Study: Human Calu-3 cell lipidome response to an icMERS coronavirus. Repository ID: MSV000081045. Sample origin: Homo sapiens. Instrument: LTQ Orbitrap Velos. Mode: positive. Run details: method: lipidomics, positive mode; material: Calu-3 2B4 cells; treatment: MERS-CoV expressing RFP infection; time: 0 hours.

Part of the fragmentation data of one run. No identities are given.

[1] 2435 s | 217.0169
strong (>30%): 156.9696 199.0851 172.9926 154.9916
medium (5-30%): 175.1175 189.1207 175.9985 159.0401 111.1258 115.0995 173.9238 129.0038 155.9722
weak (<5%): 200.0742 198.2074 157.9553 137.0275 106.9953

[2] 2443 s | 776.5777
strong (>30%): 183.9833 758.5898
medium (5-30%): 591.6443 577.6154
weak (<5%): 614.5322 717.8209

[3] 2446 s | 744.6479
strong (>30%): 434.3363 432.3269 431.2849 726.5894 685.4143 433.2140 460.2597 183.9915 405.2767 603.7518 727.5941 459.3962 686.4417 406.2699
medium (5-30%): 701.5869 684.5279 313.3256 647.5881 659.5245 668.5872 602.9650 641.4747 646.7101 683.7411 713.6317 658.6285 660.2810 728.4293

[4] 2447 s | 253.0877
strong (>30%): 235.1529 210.9756 195.0222 193.0630
medium (5-30%): 196.0917 217.2350 178.1875 138.1140 225.2830 236.1907 169.1234
weak (<5%): 132.8970 175.0327 207.1940 189.0995 108.9947 179.1106 111.1104

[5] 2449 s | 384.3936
strong (>30%): 366.3138 310.3051
medium (5-30%): 323.3261 367.3109 103.0764 337.3335
weak (<5%): 356.3370 175.0854 338.3629 324.2696

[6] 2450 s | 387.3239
strong (>30%): 201.0442
medium (5-30%): 173.0420 219.0668 369.3831 243.2029
weak (<5%): 217.0717

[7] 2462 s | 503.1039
strong (>30%): 149.0446 281.0505 326.9652 147.0654 299.0609 344.9755
medium (5-30%): 221.0842 341.0172 415.0358 167.0549 359.0272 239.0936 128.9533
weak (<5%): 307.1101 363.1718 324.9835

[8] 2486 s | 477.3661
strong (>30%): 459.4254 477.3666 460.2510
medium (5-30%): 417.2164 458.7829 392.9191 421.2950 419.3565 431.3861 441.4805 418.3800 365.3516
weak (<5%): 337.2345 399.3986 109.0469 377.2484 449.3693 378.3738 435.4733 331.4008 389.3888 461.1951

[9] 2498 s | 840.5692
strong (>30%): 655.6969 822.6493 781.5571
medium (5-30%): 806.7325 437.3417 823.6492 753.6990 755.4398 509.3773 804.8571 660.6376 510.2590 742.8876 782.6552 463.3245 641.6599 756.1826 633.7459 438.3534 779.6673 479.4655 618.5927
weak (<5%): 663.9591 207.9939 435.2419 796.5217 184.1126 481.3858

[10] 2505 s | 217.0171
strong (>30%): 157.0311 199.0295 155.0665 173.1134
medium (5-30%): 175.0665 115.1112 176.0428 198.1531
weak (<5%): 193.9959 158.0922 114.1024 125.1156 147.0890 111.0257

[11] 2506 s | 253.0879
strong (>30%): 235.1625 210.9888 194.9866 193.0180
medium (5-30%): 196.1652 59.0475 217.1582 151.0171 207.2253 169.0849 177.0507 189.2205 197.1516 175.2073
weak (<5%): 153.1041 183.0866 140.1437 225.2496 123.0954

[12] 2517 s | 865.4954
strong (>30%): 509.2523 463.2411
medium (5-30%): 510.2310 464.2056 847.5573
weak (<5%): 527.2181
